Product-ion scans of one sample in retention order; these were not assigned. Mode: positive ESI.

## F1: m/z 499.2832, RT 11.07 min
| m/z | rel. int. |
|---|---|
| 104.108 | 5 |
| 109.099 | 4 |
| 112.089 | 4 |
| 132.102 | 5 |
| 161.025 | 5 |
| 193.109 | 4 |
| 194.193 | 5 |
| 219.097 | 5 |
| 304.208 | 4 |
| 338.356 | 5 |
| 390.324 | 4 |
| 415.217 | 4 |
| 421.445 | 5 |
| 428.308 | 4 |
| 496.466 | 5 |
| 497.294 | 4 |
| 497.346 | 10 |
| 499.283 | 100 |

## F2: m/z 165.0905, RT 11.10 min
| m/z | rel. int. |
|---|---|
| 109.100 | 5 |
| 119.970 | 2 |
| 120.081 | 15 |
| 122.074 | 5 |
| 124.088 | 4 |
| 125.983 | 4 |
| 137.093 | 14 |
| 148.948 | 4 |
| 165.090 | 100 |

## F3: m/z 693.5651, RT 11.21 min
| m/z | rel. int. |
|---|---|
| 206.132 | 2 |
| 254.239 | 2 |
| 279.238 | 3 |
| 353.265 | 8 |
| 363.176 | 3 |
| 367.326 | 3 |
| 554.544 | 3 |
| 559.468 | 3 |
| 601.513 | 2 |
| 690.489 | 10 |
| 690.552 | 2 |
| 690.597 | 3 |
| 691.389 | 4 |
| 691.425 | 3 |
| 691.462 | 7 |
| 691.500 | 13 |
| 691.595 | 3 |
| 693.565 | 100 |

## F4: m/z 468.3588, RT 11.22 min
| m/z | rel. int. |
|---|---|
| 89.056 | 5 |
| 144.993 | 5 |
| 183.038 | 5 |
| 186.053 | 7 |
| 205.012 | 5 |
| 218.160 | 5 |
| 229.055 | 5 |
| 266.218 | 5 |
| 281.094 | 7 |
| 285.220 | 5 |
| 330.224 | 6 |
| 411.353 | 6 |
| 429.294 | 5 |
| 465.322 | 10 |
| 465.369 | 16 |
| 466.307 | 10 |
| 466.378 | 15 |
| 468.359 | 100 |

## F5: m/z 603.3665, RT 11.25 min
| m/z | rel. int. |
|---|---|
| 93.072 | 2 |
| 257.139 | 3 |
| 329.264 | 3 |
| 335.241 | 4 |
| 523.428 | 3 |
| 583.451 | 4 |
| 585.469 | 3 |
| 586.480 | 3 |
| 587.436 | 3 |
| 599.452 | 3 |
| 599.899 | 4 |
| 600.414 | 5 |
| 600.462 | 20 |
| 600.531 | 4 |
| 601.341 | 4 |
| 601.443 | 13 |
| 601.483 | 12 |
| 603.365 | 100 |

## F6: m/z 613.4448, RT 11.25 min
| m/z | rel. int. |
|---|---|
| 119.085 | 6 |
| 173.137 | 6 |
| 317.206 | 8 |
| 330.250 | 9 |
| 333.205 | 5 |
| 335.217 | 21 |
| 336.214 | 7 |
| 337.241 | 13 |
| 355.146 | 5 |
| 400.196 | 5 |
| 501.412 | 5 |
| 556.312 | 5 |
| 610.444 | 8 |
| 610.519 | 5 |
| 611.434 | 31 |
| 611.505 | 11 |
| 611.894 | 9 |
| 613.441 | 100 |

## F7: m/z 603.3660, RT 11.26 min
| m/z | rel. int. |
|---|---|
| 81.073 | 3 |
| 125.040 | 2 |
| 149.099 | 2 |
| 193.158 | 2 |
| 240.252 | 2 |
| 265.205 | 2 |
| 279.232 | 4 |
| 343.180 | 2 |
| 459.325 | 2 |
| 540.461 | 3 |
| 583.488 | 4 |
| 587.511 | 2 |
| 600.380 | 2 |
| 600.478 | 9 |
| 601.361 | 3 |
| 601.406 | 4 |
| 601.479 | 13 |
| 603.365 | 100 |

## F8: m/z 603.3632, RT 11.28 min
| m/z | rel. int. |
|---|---|
| 184.068 | 3 |
| 189.128 | 3 |
| 279.227 | 5 |
| 305.248 | 4 |
| 341.246 | 2 |
| 389.350 | 3 |
| 458.333 | 2 |
| 540.462 | 3 |
| 567.493 | 3 |
| 583.478 | 4 |
| 586.495 | 3 |
| 589.459 | 2 |
| 600.366 | 3 |
| 600.463 | 16 |
| 601.322 | 2 |
| 601.419 | 7 |
| 601.470 | 13 |
| 603.364 | 100 |

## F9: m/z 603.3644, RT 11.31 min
| m/z | rel. int. |
|---|---|
| 99.084 | 5 |
| 122.044 | 5 |
| 137.117 | 7 |
| 147.116 | 5 |
| 181.111 | 4 |
| 214.992 | 7 |
| 270.246 | 5 |
| 313.212 | 5 |
| 325.191 | 5 |
| 493.232 | 5 |
| 582.423 | 6 |
| 585.479 | 9 |
| 600.416 | 5 |
| 600.461 | 35 |
| 600.554 | 6 |
| 601.420 | 10 |
| 601.465 | 26 |
| 603.366 | 100 |

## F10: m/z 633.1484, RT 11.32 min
| m/z | rel. int. |
|---|---|
| 223.064 | 6 |
| 225.046 | 6 |
| 226.040 | 9 |
| 227.039 | 6 |
| 297.075 | 5 |
| 299.059 | 8 |
| 335.158 | 5 |
| 337.166 | 6 |
| 355.072 | 5 |
| 357.074 | 8 |
| 371.101 | 7 |
| 373.094 | 13 |
| 374.096 | 5 |
| 447.117 | 7 |
| 630.466 | 7 |
| 631.393 | 7 |
| 631.447 | 12 |
| 633.149 | 100 |

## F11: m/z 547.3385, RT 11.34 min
| m/z | rel. int. |
|---|---|
| 101.070 | 1 |
| 200.015 | 2 |
| 204.082 | 1 |
| 264.066 | 2 |
| 264.261 | 2 |
| 341.290 | 2 |
| 347.203 | 2 |
| 363.330 | 2 |
| 465.357 | 2 |
| 477.379 | 2 |
| 529.484 | 2 |
| 530.431 | 2 |
| 531.438 | 5 |
| 544.404 | 4 |
| 544.426 | 5 |
| 545.415 | 11 |
| 545.487 | 2 |
| 547.339 | 100 |

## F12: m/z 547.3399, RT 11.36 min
| m/z | rel. int. |
|---|---|
| 121.099 | 2 |
| 209.160 | 2 |
| 252.199 | 2 |
| 266.219 | 2 |
| 353.238 | 2 |
| 406.758 | 2 |
| 481.123 | 2 |
| 502.972 | 2 |
| 527.380 | 4 |
| 527.996 | 3 |
| 529.449 | 6 |
| 530.459 | 2 |
| 544.264 | 2 |
| 544.408 | 6 |
| 545.323 | 3 |
| 545.385 | 3 |
| 545.417 | 7 |
| 547.337 | 100 |

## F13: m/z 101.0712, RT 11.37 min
| m/z | rel. int. |
|---|---|
| 100.047 | 9 |
| 100.077 | 19 |
| 101.007 | 4 |
| 101.071 | 100 |

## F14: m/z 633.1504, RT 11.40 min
| m/z | rel. int. |
|---|---|
| 133.101 | 9 |
| 225.042 | 10 |
| 335.143 | 9 |
| 340.160 | 8 |
| 357.064 | 9 |
| 371.095 | 9 |
| 372.101 | 12 |
| 373.099 | 21 |
| 395.210 | 9 |
| 447.117 | 9 |
| 461.405 | 13 |
| 617.517 | 8 |
| 629.436 | 10 |
| 629.470 | 12 |
| 630.492 | 8 |
| 631.381 | 23 |
| 631.481 | 20 |
| 633.152 | 100 |

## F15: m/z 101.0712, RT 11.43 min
| m/z | rel. int. |
|---|---|
| 98.007 | 5 |
| 101.072 | 100 |

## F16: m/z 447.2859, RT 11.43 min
| m/z | rel. int. |
|---|---|
| 123.115 | 10 |
| 136.118 | 6 |
| 159.119 | 7 |
| 165.086 | 24 |
| 173.131 | 11 |
| 187.037 | 50 |
| 205.047 | 11 |
| 273.265 | 6 |
| 363.018 | 8 |
| 381.347 | 9 |
| 387.366 | 7 |
| 404.711 | 6 |
| 406.751 | 7 |
| 427.361 | 11 |
| 444.369 | 9 |
| 445.233 | 8 |
| 445.340 | 12 |
| 447.284 | 100 |

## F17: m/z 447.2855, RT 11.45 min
| m/z | rel. int. |
|---|---|
| 81.076 | 5 |
| 123.116 | 7 |
| 153.113 | 4 |
| 155.013 | 5 |
| 165.089 | 7 |
| 187.035 | 47 |
| 188.038 | 10 |
| 205.046 | 9 |
| 283.095 | 5 |
| 294.174 | 5 |
| 381.342 | 5 |
| 382.754 | 4 |
| 427.355 | 5 |
| 428.330 | 4 |
| 428.365 | 6 |
| 429.366 | 13 |
| 432.413 | 5 |
| 447.288 | 100 |

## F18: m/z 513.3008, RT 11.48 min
| m/z | rel. int. |
|---|---|
| 159.117 | 3 |
| 179.105 | 3 |
| 179.141 | 3 |
| 202.097 | 3 |
| 264.249 | 2 |
| 272.259 | 3 |
| 341.272 | 3 |
| 345.268 | 3 |
| 414.186 | 3 |
| 457.243 | 3 |
| 459.280 | 4 |
| 497.419 | 2 |
| 509.294 | 4 |
| 510.332 | 13 |
| 510.387 | 3 |
| 510.853 | 6 |
| 511.379 | 5 |
| 513.298 | 100 |

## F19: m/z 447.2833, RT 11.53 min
| m/z | rel. int. |
|---|---|
| 81.071 | 10 |
| 110.106 | 13 |
| 153.059 | 10 |
| 183.039 | 37 |
| 184.982 | 12 |
| 185.883 | 10 |
| 187.036 | 51 |
| 189.054 | 11 |
| 203.095 | 14 |
| 231.212 | 17 |
| 303.130 | 10 |
| 307.224 | 10 |
| 323.185 | 11 |
| 379.324 | 15 |
| 428.337 | 10 |
| 432.304 | 15 |
| 445.365 | 25 |
| 447.287 | 100 |

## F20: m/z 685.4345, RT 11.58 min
| m/z | rel. int. |
|---|---|
| 137.129 | 5 |
| 219.047 | 4 |
| 231.186 | 4 |
| 235.170 | 4 |
| 279.169 | 8 |
| 356.884 | 5 |
| 359.154 | 4 |
| 365.171 | 5 |
| 390.840 | 4 |
| 439.190 | 4 |
| 490.441 | 5 |
| 499.306 | 6 |
| 574.485 | 5 |
| 682.504 | 6 |
| 683.416 | 5 |
| 683.526 | 8 |
| 683.846 | 4 |
| 685.433 | 100 |

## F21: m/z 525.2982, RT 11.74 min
| m/z | rel. int. |
|---|---|
| 201.087 | 3 |
| 233.057 | 5 |
| 237.151 | 3 |
| 268.130 | 3 |
| 282.272 | 3 |
| 297.137 | 3 |
| 299.122 | 6 |
| 353.251 | 3 |
| 379.181 | 4 |
| 392.931 | 3 |
| 411.169 | 11 |
| 468.231 | 6 |
| 469.227 | 12 |
| 470.220 | 5 |
| 522.602 | 11 |
| 523.375 | 4 |
| 523.604 | 3 |
| 525.299 | 100 |

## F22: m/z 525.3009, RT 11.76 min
| m/z | rel. int. |
|---|---|
| 123.084 | 3 |
| 202.102 | 3 |
| 203.094 | 3 |
| 229.087 | 3 |
| 233.056 | 6 |
| 243.132 | 3 |
| 298.274 | 3 |
| 299.129 | 3 |
| 411.160 | 4 |
| 411.369 | 3 |
| 468.218 | 4 |
| 469.238 | 10 |
| 485.348 | 3 |
| 522.419 | 4 |
| 522.598 | 21 |
| 523.369 | 3 |
| 523.594 | 6 |
| 525.300 | 100 |

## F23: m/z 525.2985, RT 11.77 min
| m/z | rel. int. |
|---|---|
| 216.025 | 11 |
| 221.097 | 4 |
| 273.086 | 4 |
| 411.158 | 7 |
| 411.251 | 3 |
| 412.148 | 3 |
| 468.235 | 6 |
| 469.039 | 3 |
| 469.237 | 13 |
| 470.241 | 4 |
| 485.358 | 11 |
| 522.476 | 6 |
| 522.595 | 29 |
| 523.337 | 3 |
| 523.377 | 4 |
| 523.497 | 4 |
| 523.617 | 3 |
| 525.302 | 100 |

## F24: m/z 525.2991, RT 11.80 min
| m/z | rel. int. |
|---|---|
| 133.098 | 4 |
| 139.077 | 4 |
| 177.125 | 4 |
| 182.093 | 4 |
| 216.030 | 5 |
| 356.211 | 4 |
| 463.369 | 8 |
| 469.236 | 6 |
| 485.362 | 47 |
| 486.365 | 10 |
| 495.840 | 4 |
| 505.426 | 4 |
| 509.355 | 6 |
| 522.390 | 11 |
| 522.599 | 26 |
| 523.372 | 4 |
| 523.606 | 14 |
| 525.297 | 100 |

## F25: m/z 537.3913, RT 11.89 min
| m/z | rel. int. |
|---|---|
| 97.099 | 4 |
| 113.134 | 4 |
| 139.148 | 4 |
| 167.085 | 4 |
| 173.095 | 14 |
| 191.099 | 7 |
| 201.081 | 4 |
| 211.080 | 4 |
| 258.159 | 16 |
| 282.280 | 9 |
| 301.215 | 5 |
| 302.216 | 17 |
| 431.497 | 5 |
| 445.062 | 5 |
| 445.379 | 5 |
| 492.217 | 4 |
| 535.435 | 6 |
| 537.388 | 100 |

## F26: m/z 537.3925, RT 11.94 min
| m/z | rel. int. |
|---|---|
| 168.188 | 2 |
| 173.092 | 16 |
| 258.156 | 17 |
| 258.308 | 2 |
| 282.279 | 3 |
| 299.260 | 2 |
| 302.220 | 12 |
| 303.221 | 2 |
| 499.372 | 2 |
| 509.387 | 2 |
| 517.450 | 2 |
| 521.430 | 3 |
| 523.440 | 2 |
| 534.432 | 2 |
| 535.304 | 2 |
| 535.384 | 2 |
| 535.445 | 2 |
| 537.391 | 100 |

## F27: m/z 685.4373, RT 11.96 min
| m/z | rel. int. |
|---|---|
| 92.118 | 7 |
| 137.141 | 6 |
| 168.102 | 6 |
| 215.056 | 6 |
| 233.044 | 6 |
| 241.182 | 6 |
| 243.048 | 6 |
| 279.233 | 7 |
| 300.260 | 6 |
| 305.200 | 6 |
| 316.201 | 7 |
| 318.197 | 10 |
| 356.261 | 7 |
| 480.327 | 7 |
| 682.581 | 6 |
| 683.487 | 12 |
| 683.552 | 29 |
| 685.441 | 100 |

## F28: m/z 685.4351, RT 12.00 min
| m/z | rel. int. |
|---|---|
| 111.137 | 10 |
| 126.059 | 7 |
| 184.076 | 19 |
| 233.172 | 12 |
| 305.193 | 6 |
| 394.189 | 6 |
| 409.800 | 6 |
| 431.256 | 6 |
| 511.346 | 7 |
| 583.788 | 9 |
| 591.490 | 6 |
| 624.214 | 7 |
| 647.466 | 11 |
| 679.151 | 6 |
| 682.519 | 6 |
| 683.446 | 11 |
| 683.482 | 10 |
| 685.436 | 100 |

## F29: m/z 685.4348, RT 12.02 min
| m/z | rel. int. |
|---|---|
| 117.069 | 5 |
| 184.073 | 5 |
| 214.962 | 6 |
| 269.093 | 6 |
| 305.245 | 5 |
| 362.267 | 4 |
| 381.146 | 5 |
| 383.265 | 4 |
| 425.275 | 5 |
| 623.397 | 7 |
| 630.400 | 5 |
| 647.468 | 4 |
| 651.454 | 7 |
| 665.528 | 5 |
| 682.506 | 6 |
| 682.545 | 6 |
| 683.488 | 14 |
| 685.439 | 100 |

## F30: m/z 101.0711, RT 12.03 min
| m/z | rel. int. |
|---|---|
| 98.008 | 10 |
| 101.070 | 100 |

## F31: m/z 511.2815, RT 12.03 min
| m/z | rel. int. |
|---|---|
| 95.087 | 5 |
| 142.939 | 100 |
| 144.931 | 16 |
| 201.087 | 5 |
| 213.080 | 7 |
| 279.233 | 7 |
| 316.670 | 11 |
| 319.267 | 6 |
| 337.207 | 5 |
| 378.834 | 7 |
| 470.741 | 6 |
| 508.369 | 6 |
| 508.542 | 12 |
| 508.576 | 15 |
| 509.322 | 16 |
| 509.364 | 9 |
| 509.546 | 6 |
| 511.276 | 18 |

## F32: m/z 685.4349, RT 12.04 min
| m/z | rel. int. |
|---|---|
| 142.940 | 7 |
| 147.115 | 4 |
| 184.073 | 11 |
| 191.011 | 6 |
| 258.098 | 5 |
| 267.067 | 8 |
| 284.178 | 5 |
| 324.195 | 5 |
| 338.160 | 5 |
| 617.405 | 6 |
| 631.324 | 5 |
| 658.465 | 6 |
| 682.510 | 7 |
| 682.556 | 4 |
| 682.619 | 7 |
| 683.446 | 10 |
| 683.517 | 12 |
| 685.434 | 100 |

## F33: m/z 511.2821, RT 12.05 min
| m/z | rel. int. |
|---|---|
| 142.938 | 100 |
| 144.937 | 10 |
| 153.090 | 5 |
| 155.104 | 4 |
| 235.167 | 4 |
| 261.224 | 4 |
| 263.193 | 4 |
| 305.222 | 6 |
| 317.256 | 4 |
| 319.263 | 17 |
| 411.280 | 5 |
| 459.359 | 9 |
| 463.368 | 5 |
| 508.407 | 5 |
| 509.314 | 16 |
| 509.369 | 8 |
| 509.540 | 5 |
| 511.284 | 16 |

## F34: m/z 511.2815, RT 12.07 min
| m/z | rel. int. |
|---|---|
| 95.084 | 5 |
| 142.938 | 100 |
| 144.935 | 12 |
| 160.948 | 9 |
| 245.227 | 5 |
| 249.190 | 6 |
| 251.196 | 5 |
| 254.246 | 7 |
| 279.229 | 8 |
| 319.261 | 15 |
| 333.225 | 7 |
| 339.180 | 6 |
| 341.316 | 6 |
| 459.344 | 13 |
| 475.477 | 6 |
| 509.310 | 22 |
| 509.352 | 15 |
| 511.275 | 25 |

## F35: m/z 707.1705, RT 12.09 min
| m/z | rel. int. |
|---|---|
| 225.045 | 5 |
| 277.219 | 4 |
| 299.062 | 6 |
| 300.061 | 4 |
| 355.073 | 7 |
| 356.067 | 6 |
| 357.069 | 6 |
| 361.031 | 5 |
| 371.100 | 7 |
| 372.097 | 5 |
| 373.092 | 14 |
| 447.114 | 11 |
| 703.501 | 7 |
| 704.417 | 4 |
| 705.459 | 7 |
| 705.499 | 8 |
| 705.581 | 5 |
| 707.169 | 100 |

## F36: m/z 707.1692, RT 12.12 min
| m/z | rel. int. |
|---|---|
| 167.053 | 5 |
| 223.061 | 8 |
| 224.061 | 7 |
| 225.058 | 4 |
| 279.234 | 5 |
| 357.065 | 11 |
| 371.097 | 9 |
| 373.099 | 4 |
| 431.083 | 8 |
| 448.112 | 6 |
| 552.331 | 4 |
| 663.460 | 6 |
| 703.431 | 4 |
| 703.521 | 5 |
| 704.519 | 9 |
| 705.433 | 4 |
| 705.499 | 7 |
| 707.164 | 100 |

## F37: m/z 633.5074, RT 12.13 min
| m/z | rel. int. |
|---|---|
| 95.088 | 11 |
| 101.073 | 7 |
| 121.103 | 7 |
| 131.084 | 8 |
| 173.132 | 8 |
| 513.468 | 11 |
| 514.466 | 9 |
| 523.449 | 29 |
| 524.450 | 8 |
| 541.461 | 33 |
| 542.467 | 8 |
| 613.521 | 8 |
| 615.490 | 12 |
| 616.501 | 10 |
| 617.487 | 8 |
| 630.483 | 15 |
| 631.496 | 43 |
| 633.506 | 100 |

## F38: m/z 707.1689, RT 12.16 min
| m/z | rel. int. |
|---|---|
| 184.076 | 12 |
| 215.018 | 8 |
| 223.058 | 8 |
| 226.043 | 6 |
| 299.217 | 7 |
| 301.071 | 9 |
| 313.751 | 7 |
| 371.111 | 8 |
| 372.099 | 14 |
| 373.090 | 22 |
| 447.124 | 18 |
| 571.476 | 10 |
| 607.359 | 8 |
| 663.444 | 8 |
| 703.521 | 13 |
| 704.805 | 7 |
| 705.504 | 15 |
| 707.161 | 100 |

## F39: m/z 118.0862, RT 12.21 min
| m/z | rel. int. |
|---|---|
| 116.970 | 5 |
| 117.064 | 9 |
| 117.955 | 16 |
| 118.086 | 100 |

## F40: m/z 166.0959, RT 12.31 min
| m/z | rel. int. |
|---|---|
| 108.044 | 6 |
| 124.084 | 39 |
| 148.089 | 6 |
| 149.079 | 7 |
| 150.066 | 5 |
| 166.094 | 100 |

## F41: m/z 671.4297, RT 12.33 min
| m/z | rel. int. |
|---|---|
| 113.074 | 7 |
| 145.020 | 9 |
| 233.174 | 6 |
| 257.051 | 5 |
| 330.248 | 5 |
| 331.277 | 12 |
| 335.234 | 8 |
| 339.190 | 5 |
| 342.173 | 7 |
| 387.193 | 5 |
| 435.293 | 7 |
| 444.379 | 6 |
| 667.503 | 6 |
| 668.487 | 23 |
| 668.551 | 5 |
| 669.418 | 13 |
| 669.502 | 19 |
| 671.431 | 100 |

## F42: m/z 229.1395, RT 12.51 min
| m/z | rel. int. |
|---|---|
| 131.973 | 13 |
| 141.983 | 14 |
| 148.084 | 6 |
| 157.047 | 9 |
| 161.107 | 11 |
| 163.964 | 15 |
| 186.982 | 6 |
| 189.099 | 8 |
| 200.967 | 10 |
| 202.156 | 13 |
| 229.137 | 100 |

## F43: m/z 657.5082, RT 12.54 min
| m/z | rel. int. |
|---|---|
| 106.071 | 3 |
| 117.070 | 3 |
| 235.126 | 2 |
| 248.043 | 2 |
| 272.699 | 2 |
| 301.207 | 2 |
| 378.271 | 2 |
| 379.271 | 3 |
| 402.358 | 2 |
| 445.369 | 3 |
| 446.368 | 2 |
| 540.493 | 2 |
| 623.400 | 2 |
| 654.510 | 4 |
| 655.421 | 3 |
| 655.486 | 6 |
| 655.533 | 8 |
| 657.506 | 100 |

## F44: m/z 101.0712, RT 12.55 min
| m/z | rel. int. |
|---|---|
| 98.010 | 7 |
| 101.072 | 100 |

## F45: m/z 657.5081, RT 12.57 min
| m/z | rel. int. |
|---|---|
| 108.056 | 3 |
| 123.119 | 2 |
| 181.085 | 3 |
| 187.005 | 2 |
| 195.109 | 3 |
| 237.182 | 2 |
| 291.912 | 3 |
| 485.397 | 3 |
| 616.148 | 4 |
| 617.852 | 3 |
| 633.394 | 3 |
| 641.257 | 3 |
| 654.503 | 4 |
| 654.565 | 3 |
| 655.413 | 2 |
| 655.495 | 5 |
| 655.552 | 3 |
| 657.507 | 100 |

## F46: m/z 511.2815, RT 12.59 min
| m/z | rel. int. |
|---|---|
| 142.937 | 100 |
| 144.939 | 7 |
| 145.102 | 7 |
| 173.126 | 6 |
| 175.922 | 10 |
| 201.150 | 6 |
| 207.131 | 7 |
| 274.186 | 7 |
| 329.151 | 10 |
| 341.404 | 7 |
| 369.335 | 6 |
| 470.283 | 9 |
| 474.429 | 6 |
| 508.510 | 7 |
| 508.579 | 15 |
| 509.361 | 11 |
| 509.557 | 6 |
| 511.281 | 34 |

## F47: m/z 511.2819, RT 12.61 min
| m/z | rel. int. |
|---|---|
| 111.084 | 10 |
| 142.939 | 100 |
| 144.874 | 6 |
| 144.925 | 4 |
| 151.115 | 8 |
| 196.028 | 6 |
| 264.278 | 6 |
| 293.207 | 6 |
| 293.237 | 5 |
| 475.269 | 5 |
| 486.347 | 4 |
| 508.365 | 7 |
| 508.486 | 5 |
| 509.403 | 8 |
| 509.540 | 10 |
| 509.583 | 5 |
| 509.617 | 6 |
| 511.284 | 36 |

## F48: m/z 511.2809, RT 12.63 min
| m/z | rel. int. |
|---|---|
| 142.938 | 100 |
| 143.136 | 7 |
| 144.934 | 11 |
| 146.069 | 6 |
| 160.952 | 5 |
| 183.116 | 7 |
| 185.013 | 6 |
| 193.093 | 6 |
| 201.156 | 5 |
| 220.154 | 5 |
| 275.208 | 8 |
| 341.256 | 5 |
| 404.353 | 6 |
| 508.347 | 5 |
| 508.435 | 6 |
| 508.544 | 7 |
| 509.571 | 6 |
| 511.281 | 26 |

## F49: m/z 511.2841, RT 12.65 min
| m/z | rel. int. |
|---|---|
| 142.938 | 100 |
| 144.936 | 4 |
| 160.948 | 13 |
| 283.280 | 5 |
| 299.262 | 7 |
| 329.142 | 5 |
| 363.333 | 5 |
| 435.020 | 5 |
| 508.548 | 13 |
| 509.268 | 5 |
| 509.395 | 16 |
| 511.280 | 31 |

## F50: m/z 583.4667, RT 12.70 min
| m/z | rel. int. |
|---|---|
| 121.100 | 16 |
| 130.078 | 7 |
| 174.932 | 6 |
| 254.281 | 9 |
| 263.237 | 6 |
| 265.247 | 6 |
| 283.271 | 10 |
| 306.265 | 7 |
| 384.951 | 5 |
| 417.198 | 7 |
| 457.361 | 6 |
| 544.505 | 6 |
| 562.569 | 6 |
| 568.567 | 9 |
| 580.851 | 7 |
| 581.454 | 62 |
| 581.910 | 10 |
| 583.465 | 100 |

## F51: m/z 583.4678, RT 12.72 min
| m/z | rel. int. |
|---|---|
| 86.061 | 5 |
| 95.052 | 5 |
| 95.078 | 5 |
| 121.098 | 7 |
| 255.173 | 5 |
| 288.238 | 5 |
| 318.306 | 5 |
| 343.254 | 5 |
| 346.232 | 5 |
| 403.367 | 5 |
| 523.471 | 6 |
| 550.517 | 5 |
| 568.533 | 5 |
| 580.524 | 11 |
| 581.373 | 10 |
| 581.437 | 27 |
| 581.637 | 6 |
| 583.466 | 100 |

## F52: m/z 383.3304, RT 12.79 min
| m/z | rel. int. |
|---|---|
| 83.052 | 100 |
| 113.130 | 72 |
| 119.085 | 77 |
| 123.116 | 81 |
| 130.122 | 63 |
| 137.134 | 63 |
| 139.141 | 56 |
| 159.119 | 100 |
| 163.110 | 56 |
| 187.111 | 53 |
| 187.146 | 60 |
| 194.208 | 67 |
| 205.195 | 56 |
| 326.335 | 56 |
| 328.302 | 93 |
| 344.218 | 67 |
| 366.320 | 70 |
| 367.337 | 79 |

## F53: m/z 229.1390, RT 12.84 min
| m/z | rel. int. |
|---|---|
| 119.978 | 5 |
| 138.988 | 4 |
| 145.949 | 5 |
| 148.098 | 5 |
| 160.965 | 4 |
| 167.111 | 6 |
| 185.991 | 6 |
| 186.981 | 6 |
| 187.084 | 3 |
| 188.163 | 6 |
| 190.100 | 6 |
| 211.129 | 4 |
| 212.125 | 4 |
| 229.139 | 100 |

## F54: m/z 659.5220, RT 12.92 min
| m/z | rel. int. |
|---|---|
| 101.071 | 6 |
| 119.090 | 4 |
| 133.099 | 3 |
| 171.118 | 3 |
| 254.249 | 3 |
| 448.360 | 3 |
| 519.404 | 6 |
| 523.467 | 4 |
| 559.442 | 3 |
| 569.484 | 4 |
| 641.544 | 4 |
| 656.454 | 3 |
| 656.489 | 7 |
| 656.539 | 4 |
| 657.401 | 4 |
| 657.508 | 45 |
| 657.687 | 4 |
| 659.525 | 100 |

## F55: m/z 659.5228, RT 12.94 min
| m/z | rel. int. |
|---|---|
| 163.115 | 3 |
| 175.122 | 3 |
| 235.120 | 3 |
| 282.082 | 3 |
| 409.766 | 3 |
| 447.378 | 6 |
| 520.394 | 3 |
| 523.468 | 5 |
| 569.488 | 3 |
| 617.410 | 5 |
| 619.397 | 3 |
| 620.436 | 4 |
| 627.442 | 5 |
| 655.505 | 3 |
| 656.483 | 7 |
| 656.542 | 3 |
| 657.506 | 35 |
| 659.523 | 100 |

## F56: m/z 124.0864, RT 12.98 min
| m/z | rel. int. |
|---|---|
| 108.879 | 1 |
| 124.086 | 100 |

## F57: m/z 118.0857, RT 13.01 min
| m/z | rel. int. |
|---|---|
| 100.075 | 8 |
| 118.086 | 100 |

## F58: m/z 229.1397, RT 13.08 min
| m/z | rel. int. |
|---|---|
| 146.959 | 31 |
| 148.082 | 45 |
| 154.052 | 76 |
| 165.958 | 51 |
| 185.073 | 59 |
| 189.109 | 100 |
| 199.972 | 49 |
| 211.122 | 57 |

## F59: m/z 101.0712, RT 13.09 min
| m/z | rel. int. |
|---|---|
| 100.077 | 26 |
| 100.113 | 4 |
| 101.047 | 5 |
| 101.071 | 100 |

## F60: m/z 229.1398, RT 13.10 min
| m/z | rel. int. |
|---|---|
| 119.964 | 8 |
| 182.157 | 8 |
| 183.136 | 12 |
| 184.886 | 6 |
| 186.982 | 5 |
| 187.094 | 6 |
| 229.140 | 100 |

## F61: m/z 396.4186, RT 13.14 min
| m/z | rel. int. |
|---|---|
| 90.981 | 7 |
| 158.972 | 11 |
| 169.041 | 6 |
| 182.895 | 4 |
| 184.886 | 5 |
| 193.099 | 5 |
| 255.119 | 4 |
| 284.293 | 5 |
| 286.263 | 4 |
| 311.052 | 4 |
| 379.307 | 5 |
| 396.419 | 100 |

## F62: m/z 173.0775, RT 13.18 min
| m/z | rel. int. |
|---|---|
| 130.057 | 5 |
| 173.078 | 100 |

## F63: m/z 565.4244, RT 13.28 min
| m/z | rel. int. |
|---|---|
| 173.094 | 18 |
| 191.103 | 17 |
| 243.132 | 14 |
| 258.160 | 35 |
| 264.265 | 34 |
| 265.247 | 27 |
| 282.279 | 26 |
| 310.312 | 20 |
| 330.250 | 24 |
| 405.370 | 47 |
| 423.382 | 19 |
| 544.510 | 37 |
| 545.502 | 28 |
| 546.498 | 20 |
| 547.502 | 22 |
| 562.451 | 23 |
| 563.446 | 20 |
| 565.421 | 100 |

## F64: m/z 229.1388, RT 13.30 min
| m/z | rel. int. |
|---|---|
| 146.061 | 6 |
| 149.071 | 12 |
| 163.963 | 16 |
| 182.887 | 10 |
| 184.893 | 6 |
| 186.981 | 7 |
| 189.113 | 6 |
| 211.125 | 9 |
| 229.138 | 100 |

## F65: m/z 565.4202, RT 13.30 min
| m/z | rel. int. |
|---|---|
| 135.116 | 9 |
| 173.091 | 20 |
| 174.097 | 9 |
| 258.159 | 29 |
| 264.262 | 17 |
| 265.252 | 21 |
| 273.187 | 8 |
| 282.278 | 28 |
| 310.306 | 21 |
| 330.258 | 9 |
| 405.369 | 30 |
| 406.375 | 15 |
| 544.508 | 13 |
| 545.489 | 16 |
| 547.498 | 8 |
| 562.433 | 13 |
| 563.454 | 9 |
| 565.428 | 100 |

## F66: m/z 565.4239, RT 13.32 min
| m/z | rel. int. |
|---|---|
| 258.164 | 20 |
| 265.274 | 16 |
| 281.294 | 9 |
| 282.278 | 32 |
| 283.278 | 21 |
| 310.309 | 43 |
| 311.306 | 9 |
| 330.254 | 19 |
| 387.350 | 8 |
| 405.375 | 20 |
| 423.388 | 10 |
| 544.509 | 7 |
| 545.500 | 12 |
| 547.509 | 12 |
| 562.446 | 11 |
| 562.486 | 8 |
| 563.460 | 9 |
| 565.423 | 100 |

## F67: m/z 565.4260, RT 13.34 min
| m/z | rel. int. |
|---|---|
| 173.094 | 22 |
| 194.201 | 13 |
| 258.156 | 35 |
| 264.267 | 13 |
| 265.250 | 18 |
| 282.277 | 38 |
| 283.288 | 13 |
| 299.308 | 17 |
| 309.321 | 14 |
| 310.307 | 46 |
| 311.310 | 13 |
| 327.333 | 15 |
| 330.252 | 19 |
| 331.255 | 23 |
| 405.375 | 25 |
| 545.509 | 14 |
| 562.487 | 11 |
| 565.427 | 100 |

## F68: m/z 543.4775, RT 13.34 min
| m/z | rel. int. |
|---|---|
| 81.073 | 15 |
| 83.087 | 20 |
| 95.084 | 17 |
| 133.099 | 29 |
| 179.175 | 14 |
| 189.159 | 17 |
| 207.170 | 16 |
| 236.975 | 13 |
| 261.216 | 13 |
| 263.239 | 30 |
| 264.238 | 23 |
| 267.227 | 17 |
| 312.245 | 17 |
| 525.471 | 65 |
| 526.483 | 20 |
| 540.469 | 22 |
| 540.524 | 17 |
| 543.481 | 100 |

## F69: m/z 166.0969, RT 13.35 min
| m/z | rel. int. |
|---|---|
| 120.081 | 8 |
| 121.972 | 12 |
| 124.086 | 43 |
| 126.067 | 7 |
| 148.085 | 13 |
| 166.100 | 100 |

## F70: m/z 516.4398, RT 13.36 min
| m/z | rel. int. |
|---|---|
| 153.162 | 4 |
| 165.051 | 3 |
| 189.157 | 3 |
| 195.165 | 3 |
| 201.153 | 4 |
| 206.192 | 3 |
| 246.809 | 3 |
| 263.233 | 3 |
| 265.246 | 5 |
| 321.288 | 4 |
| 345.861 | 5 |
| 467.343 | 12 |
| 468.336 | 3 |
| 495.484 | 5 |
| 513.393 | 3 |
| 513.503 | 6 |
| 514.325 | 3 |
| 516.438 | 100 |

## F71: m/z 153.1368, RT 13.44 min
| m/z | rel. int. |
|---|---|
| 136.927 | 6 |
| 153.137 | 100 |

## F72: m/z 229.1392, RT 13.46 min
| m/z | rel. int. |
|---|---|
| 84.080 | 5 |
| 147.083 | 2 |
| 148.087 | 4 |
| 163.964 | 15 |
| 175.121 | 4 |
| 182.894 | 3 |
| 184.883 | 8 |
| 186.977 | 2 |
| 200.120 | 2 |
| 207.000 | 3 |
| 212.123 | 3 |
| 229.140 | 100 |

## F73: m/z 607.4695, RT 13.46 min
| m/z | rel. int. |
|---|---|
| 99.082 | 5 |
| 121.095 | 4 |
| 123.118 | 5 |
| 165.090 | 6 |
| 217.055 | 5 |
| 254.959 | 5 |
| 262.265 | 5 |
| 324.346 | 5 |
| 394.177 | 4 |
| 561.284 | 4 |
| 589.454 | 5 |
| 589.522 | 4 |
| 604.407 | 6 |
| 604.456 | 8 |
| 604.506 | 6 |
| 605.262 | 6 |
| 605.450 | 11 |
| 607.466 | 100 |

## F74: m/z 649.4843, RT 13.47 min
| m/z | rel. int. |
|---|---|
| 132.106 | 4 |
| 164.916 | 5 |
| 203.024 | 3 |
| 254.954 | 3 |
| 264.849 | 5 |
| 307.277 | 3 |
| 350.179 | 3 |
| 380.243 | 3 |
| 468.357 | 7 |
| 566.308 | 3 |
| 613.451 | 6 |
| 629.543 | 3 |
| 632.507 | 3 |
| 646.499 | 4 |
| 646.953 | 5 |
| 647.440 | 15 |
| 647.536 | 6 |
| 649.481 | 100 |

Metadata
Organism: Mus musculus
Mass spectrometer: maXis
Study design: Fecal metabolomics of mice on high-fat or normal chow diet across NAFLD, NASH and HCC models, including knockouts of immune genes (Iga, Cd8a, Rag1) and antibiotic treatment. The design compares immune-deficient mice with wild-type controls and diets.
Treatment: high-fat diet
Time: 5 months
Material: feces
Method: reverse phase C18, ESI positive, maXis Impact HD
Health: FVB, NASH driven HCC
Extract: ethanol-water (9:1)
Strain: C57Bl/6
Antibiotics: none
Study: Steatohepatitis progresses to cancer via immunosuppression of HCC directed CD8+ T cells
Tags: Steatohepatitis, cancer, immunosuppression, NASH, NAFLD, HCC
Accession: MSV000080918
